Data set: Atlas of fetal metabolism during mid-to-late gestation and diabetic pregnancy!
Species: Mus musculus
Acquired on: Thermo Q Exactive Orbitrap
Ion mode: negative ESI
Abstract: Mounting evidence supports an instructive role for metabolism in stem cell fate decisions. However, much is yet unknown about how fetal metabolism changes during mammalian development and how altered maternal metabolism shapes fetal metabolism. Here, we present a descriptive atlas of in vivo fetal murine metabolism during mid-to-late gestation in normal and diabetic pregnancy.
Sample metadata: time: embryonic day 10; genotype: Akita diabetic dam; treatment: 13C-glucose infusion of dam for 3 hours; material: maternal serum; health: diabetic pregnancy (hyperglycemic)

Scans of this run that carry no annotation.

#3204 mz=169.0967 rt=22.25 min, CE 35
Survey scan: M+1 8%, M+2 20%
71.0122 8
94.9913 11
125.0952 17
150.9370 10
154.9143 8
169.0965 100

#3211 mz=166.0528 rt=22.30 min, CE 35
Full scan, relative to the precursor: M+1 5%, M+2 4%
60.9916 2
68.9942 11
79.9557 33
80.9635 3
122.9658 4
140.9763 3
166.0526 100

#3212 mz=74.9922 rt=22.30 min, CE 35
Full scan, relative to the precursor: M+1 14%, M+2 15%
72.9914 3
73.0280 1
74.9922 100

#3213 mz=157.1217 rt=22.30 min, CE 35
74.9923 29
78.9574 5
90.9698 100
157.1218 60

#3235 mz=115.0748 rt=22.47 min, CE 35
66.0240 7
68.9941 15
71.0123 73
71.0485 21
74.9921 38
96.0267 6
115.0748 100

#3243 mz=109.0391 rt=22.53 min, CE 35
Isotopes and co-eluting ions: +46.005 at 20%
66.7002 81
69.2939 91
85.4464 92
91.2435 100
102.7443 95

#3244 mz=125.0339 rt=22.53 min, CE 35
57.2981 48
71.5159 60
91.2434 65
100.1481 54
104.8287 55
125.0340 100

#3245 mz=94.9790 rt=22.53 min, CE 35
76.9684 100
94.9790 76

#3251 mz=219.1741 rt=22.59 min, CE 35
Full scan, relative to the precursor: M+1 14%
219.0754 1
219.0966 1
219.1741 100
219.2196 1
219.2623 1

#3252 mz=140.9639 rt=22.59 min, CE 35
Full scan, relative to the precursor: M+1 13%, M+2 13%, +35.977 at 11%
74.9922 100
75.9930 7

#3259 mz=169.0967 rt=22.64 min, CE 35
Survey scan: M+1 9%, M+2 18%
125.0955 24
154.0586 10
169.0967 100

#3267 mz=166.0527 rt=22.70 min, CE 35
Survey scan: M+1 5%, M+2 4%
60.9916 2
68.9942 11
79.9557 37
80.9635 3
122.9658 5
140.9762 3
166.0526 100

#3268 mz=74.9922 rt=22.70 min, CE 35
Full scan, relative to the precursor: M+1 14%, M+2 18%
71.1259 1
72.9914 2
73.0277 2
74.9922 100

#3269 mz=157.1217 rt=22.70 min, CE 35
74.9922 27
75.9929 5
90.9697 100
157.1217 52

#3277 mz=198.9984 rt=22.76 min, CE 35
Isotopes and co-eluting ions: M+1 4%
58.9924 18
68.9941 26
78.9574 5
128.9952 100
132.9827 5
146.9860 13
154.9585 8
172.9749 7

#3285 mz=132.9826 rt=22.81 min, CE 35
55.9312 5
68.9941 8
74.9920 7
75.0935 5
80.9635 7
82.0651 5
90.9696 8
132.9825 100

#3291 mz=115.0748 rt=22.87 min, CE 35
59.0123 11
68.9939 10
71.0123 100
71.0486 22
74.9921 14
115.0748 94

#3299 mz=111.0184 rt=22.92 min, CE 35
65.9971 38
89.9320 22
111.0189 100

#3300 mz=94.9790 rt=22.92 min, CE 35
76.9684 100
94.9789 51

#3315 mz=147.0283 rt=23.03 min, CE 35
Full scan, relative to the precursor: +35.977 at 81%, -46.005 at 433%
69.0801 51
74.0492 68
87.0072 56
147.0280 100

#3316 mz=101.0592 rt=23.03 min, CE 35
56.9943 100
60.9916 56
99.0410 5
101.0591 81

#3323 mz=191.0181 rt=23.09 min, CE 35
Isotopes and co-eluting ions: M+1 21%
85.0279 31
87.0071 53
111.0071 100
112.0104 10
129.0172 8
191.0182 6

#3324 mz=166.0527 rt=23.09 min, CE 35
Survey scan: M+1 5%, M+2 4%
68.9941 8
79.9557 36
80.9635 3
122.9657 2
166.0526 100

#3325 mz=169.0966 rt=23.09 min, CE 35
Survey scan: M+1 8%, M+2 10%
71.0123 6
125.0954 10
169.0965 100

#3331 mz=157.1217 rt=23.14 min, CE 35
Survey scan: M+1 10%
58.0044 2
74.0787 2
90.9697 8
113.0592 12
134.9716 7
157.1218 100

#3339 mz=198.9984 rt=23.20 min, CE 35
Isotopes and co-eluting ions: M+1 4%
58.9923 20
68.9942 25
128.9951 100
146.9859 15

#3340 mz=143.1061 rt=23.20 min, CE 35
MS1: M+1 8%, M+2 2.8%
62.0290 4
78.9989 5
90.9953 3
99.0435 7
143.1059 100

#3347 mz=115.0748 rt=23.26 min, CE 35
68.9942 14
71.0122 100
71.0486 20
89.9635 5
115.0748 95

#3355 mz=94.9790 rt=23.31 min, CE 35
76.9684 100
94.9789 46

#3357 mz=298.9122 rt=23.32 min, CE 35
214.9121 17
232.9232 14
280.9018 100
298.9121 13

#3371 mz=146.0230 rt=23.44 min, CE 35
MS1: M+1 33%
55.4818 90
56.7389 80
91.2433 94
101.7557 84
120.9298 100

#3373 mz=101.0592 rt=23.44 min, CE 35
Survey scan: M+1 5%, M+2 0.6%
56.9943 99
60.9916 52
99.0411 6
101.0591 100

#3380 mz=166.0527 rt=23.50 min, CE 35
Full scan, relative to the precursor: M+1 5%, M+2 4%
68.9942 7
79.9557 36
80.9635 4
166.0526 100

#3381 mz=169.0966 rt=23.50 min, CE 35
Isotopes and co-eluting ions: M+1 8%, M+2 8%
66.0336 4
71.0123 5
119.8908 3
125.0956 9
169.0965 100

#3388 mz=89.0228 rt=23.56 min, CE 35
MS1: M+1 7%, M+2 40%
71.0125 4
72.9922 4
73.0100 4
87.0066 3
89.0228 100

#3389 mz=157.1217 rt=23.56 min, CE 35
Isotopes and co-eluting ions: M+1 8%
111.9121 3
113.0592 12
120.8618 2
134.9721 4
157.1218 100

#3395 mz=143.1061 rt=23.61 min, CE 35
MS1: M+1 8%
61.0478 3
86.0536 3
99.0439 12
116.1380 4
117.9416 4
120.0069 3
120.1401 3
143.1060 100

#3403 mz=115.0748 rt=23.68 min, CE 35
68.9942 12
71.0123 93
71.0487 13
115.0748 100

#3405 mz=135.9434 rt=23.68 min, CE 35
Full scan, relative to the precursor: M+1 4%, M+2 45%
109.9404 100
135.9434 66

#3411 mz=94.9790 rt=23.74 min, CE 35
76.9684 100
94.9790 42

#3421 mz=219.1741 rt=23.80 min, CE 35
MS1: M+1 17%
219.0909 1
219.1144 1
219.1392 2
219.1742 100
219.2195 1
219.2481 1
219.2716 1

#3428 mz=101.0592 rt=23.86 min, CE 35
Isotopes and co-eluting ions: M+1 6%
56.9943 87
60.9916 46
101.0591 100

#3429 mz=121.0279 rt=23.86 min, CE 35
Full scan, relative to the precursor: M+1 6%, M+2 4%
82.1158 6
93.0328 16
94.9914 53
121.0279 100

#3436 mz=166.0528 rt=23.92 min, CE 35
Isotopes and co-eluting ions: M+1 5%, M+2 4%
68.9942 6
79.9557 33
80.9635 3
166.0527 100

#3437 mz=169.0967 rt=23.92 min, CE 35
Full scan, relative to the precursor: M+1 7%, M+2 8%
71.0125 6
92.8962 3
125.0957 6
169.0966 100

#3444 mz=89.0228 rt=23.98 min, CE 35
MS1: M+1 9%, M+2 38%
51.0806 2
59.0123 8
71.0123 5
73.0098 8
89.0228 100

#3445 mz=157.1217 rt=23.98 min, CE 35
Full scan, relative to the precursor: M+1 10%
56.9943 2
75.9982 2
77.0891 2
113.0593 17
157.1218 100

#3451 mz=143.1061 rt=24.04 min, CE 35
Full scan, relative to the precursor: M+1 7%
78.9984 6
99.0435 8
143.1060 100

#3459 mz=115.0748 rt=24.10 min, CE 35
66.9539 5
68.9943 9
71.0123 79
71.0489 22
97.9032 5
98.0227 5
104.0106 5
115.0748 100

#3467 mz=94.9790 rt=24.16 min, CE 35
76.9684 100
94.9790 46

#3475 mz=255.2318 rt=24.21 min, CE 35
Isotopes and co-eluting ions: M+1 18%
195.1186 1
255.2317 100

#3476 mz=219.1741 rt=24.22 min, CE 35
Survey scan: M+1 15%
219.0840 1
219.1158 1
219.1396 1
219.1742 100
219.2113 1
219.2163 1
219.2524 1
219.2748 1

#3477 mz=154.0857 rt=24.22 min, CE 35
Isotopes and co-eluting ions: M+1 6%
72.4079 5
82.2897 7
95.2020 6
154.0858 100

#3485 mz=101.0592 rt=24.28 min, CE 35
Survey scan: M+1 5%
56.9943 76
60.9916 44
99.0408 3
101.0592 100

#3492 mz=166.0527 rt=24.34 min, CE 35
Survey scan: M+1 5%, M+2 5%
68.9942 8
79.9557 37
80.9635 3
166.0527 100

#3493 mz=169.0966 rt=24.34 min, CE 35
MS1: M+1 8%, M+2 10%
53.9236 2
71.0121 9
78.9175 3
82.0283 3
113.8783 2
125.0951 9
169.0967 100

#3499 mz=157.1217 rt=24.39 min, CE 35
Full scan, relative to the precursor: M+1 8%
66.8913 2
113.0592 13
119.9842 2
134.9717 2
141.8344 2
157.1219 100

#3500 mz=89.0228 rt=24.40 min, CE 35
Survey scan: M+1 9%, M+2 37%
59.0124 4
73.0100 6
89.0228 100

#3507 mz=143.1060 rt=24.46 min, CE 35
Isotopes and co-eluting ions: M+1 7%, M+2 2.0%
71.0492 3
78.9988 5
84.0006 3
99.0438 17
143.1061 100

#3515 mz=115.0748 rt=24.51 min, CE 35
52.0042 4
68.9942 9
71.0123 87
71.0486 18
115.0749 100

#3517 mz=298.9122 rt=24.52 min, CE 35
214.9133 18
232.9238 11
259.1061 4
280.9021 100
298.9118 17

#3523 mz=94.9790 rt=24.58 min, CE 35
76.9684 100
94.9790 50

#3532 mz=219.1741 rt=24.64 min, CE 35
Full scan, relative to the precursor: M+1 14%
219.0854 1
219.1144 1
219.1319 1
219.1742 100
219.2083 1
219.2193 1
219.2503 1

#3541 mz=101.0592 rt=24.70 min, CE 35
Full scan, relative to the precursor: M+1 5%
56.9943 80
60.9916 45
99.0411 5
101.0592 100

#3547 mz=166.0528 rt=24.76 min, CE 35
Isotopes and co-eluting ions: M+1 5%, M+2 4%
68.9942 8
79.9557 40
80.9635 3
166.0527 100

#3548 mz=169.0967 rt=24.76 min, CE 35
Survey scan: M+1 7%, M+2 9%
65.8867 2
71.0123 7
125.0955 6
156.8526 2
169.0967 100

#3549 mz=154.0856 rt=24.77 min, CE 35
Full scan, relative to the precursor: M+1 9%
110.0592 7
137.9635 6
142.9615 7
154.0857 100

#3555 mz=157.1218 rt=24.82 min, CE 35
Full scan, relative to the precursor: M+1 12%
63.9314 2
90.9698 2
113.0592 12
134.9716 2
157.1218 100

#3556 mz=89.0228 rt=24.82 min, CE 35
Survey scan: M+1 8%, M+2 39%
71.0123 5
72.9917 3
73.0102 6
89.0228 100

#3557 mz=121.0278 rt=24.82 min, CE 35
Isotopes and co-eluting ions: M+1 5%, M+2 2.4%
56.9158 5
59.9898 5
85.8761 5
93.0332 25
94.9918 19
121.0278 100

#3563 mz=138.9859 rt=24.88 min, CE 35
63.0969 55
67.2575 59
73.0280 68
74.1724 56
77.6344 54
91.2421 68
113.9337 100

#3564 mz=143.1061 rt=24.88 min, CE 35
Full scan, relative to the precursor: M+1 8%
57.0329 3
71.0122 2
76.9588 2
78.9984 4
93.8683 3
99.0434 11
143.1060 100

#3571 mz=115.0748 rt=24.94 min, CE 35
68.9941 12
71.0123 92
71.0486 25
115.0749 100

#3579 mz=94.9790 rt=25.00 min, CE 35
76.9684 100
94.9790 53

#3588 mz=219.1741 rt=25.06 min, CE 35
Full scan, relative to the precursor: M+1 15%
219.0794 1
219.1149 1
219.1307 1
219.1741 100
219.2084 1
219.2190 1
219.2594 1

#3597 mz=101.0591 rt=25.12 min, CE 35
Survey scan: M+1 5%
56.9943 76
60.9916 47
99.0410 4
101.0591 100

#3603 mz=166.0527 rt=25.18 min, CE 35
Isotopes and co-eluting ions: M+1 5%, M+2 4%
68.9942 8
79.9557 37
80.9635 3
166.0526 100

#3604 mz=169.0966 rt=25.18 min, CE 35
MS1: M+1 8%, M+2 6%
66.0332 3
71.0120 7
125.0953 4
140.0704 3
169.0966 100

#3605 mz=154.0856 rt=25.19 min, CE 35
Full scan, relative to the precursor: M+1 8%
63.3838 5
71.4989 5
97.2894 6
104.8003 6
106.6507 6
154.0857 100

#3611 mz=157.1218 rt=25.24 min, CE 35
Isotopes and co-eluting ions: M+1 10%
90.9700 4
113.0589 13
157.1218 100

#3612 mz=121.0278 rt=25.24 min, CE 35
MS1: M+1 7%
55.9593 6
93.0331 29
94.9915 26
121.0279 100

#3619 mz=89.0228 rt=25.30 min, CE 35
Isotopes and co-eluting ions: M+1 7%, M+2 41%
59.0125 5
71.0124 5
73.0100 6
89.0228 100

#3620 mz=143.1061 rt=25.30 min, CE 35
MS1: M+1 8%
76.9575 3
97.0642 4
99.0436 13
99.0794 4
143.1060 100

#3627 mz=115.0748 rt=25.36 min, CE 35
66.9584 6
68.9941 15
71.0122 95
71.0486 22
115.0748 100

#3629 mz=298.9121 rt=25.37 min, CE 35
214.9130 19
232.9225 13
259.1040 4
280.9018 100
298.9122 11

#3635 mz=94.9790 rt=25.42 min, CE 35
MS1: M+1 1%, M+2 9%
76.9684 100
94.9789 58

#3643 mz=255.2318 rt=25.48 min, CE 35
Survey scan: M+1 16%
73.9378 1
255.2318 100

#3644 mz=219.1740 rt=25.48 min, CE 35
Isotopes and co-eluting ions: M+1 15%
219.0758 1
219.0988 1
219.1161 1
219.1741 100
219.2582 1

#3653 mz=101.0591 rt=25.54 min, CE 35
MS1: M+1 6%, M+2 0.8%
56.9943 77
60.9915 40
73.0279 4
101.0591 100

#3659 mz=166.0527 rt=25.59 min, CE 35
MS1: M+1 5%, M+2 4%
68.9942 6
79.9557 35
80.9636 3
166.0527 100

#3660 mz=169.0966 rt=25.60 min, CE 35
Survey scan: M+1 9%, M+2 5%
56.0851 2
59.9475 2
71.0121 7
78.9192 2
105.9633 3
125.0955 5
140.0712 2
169.0965 100
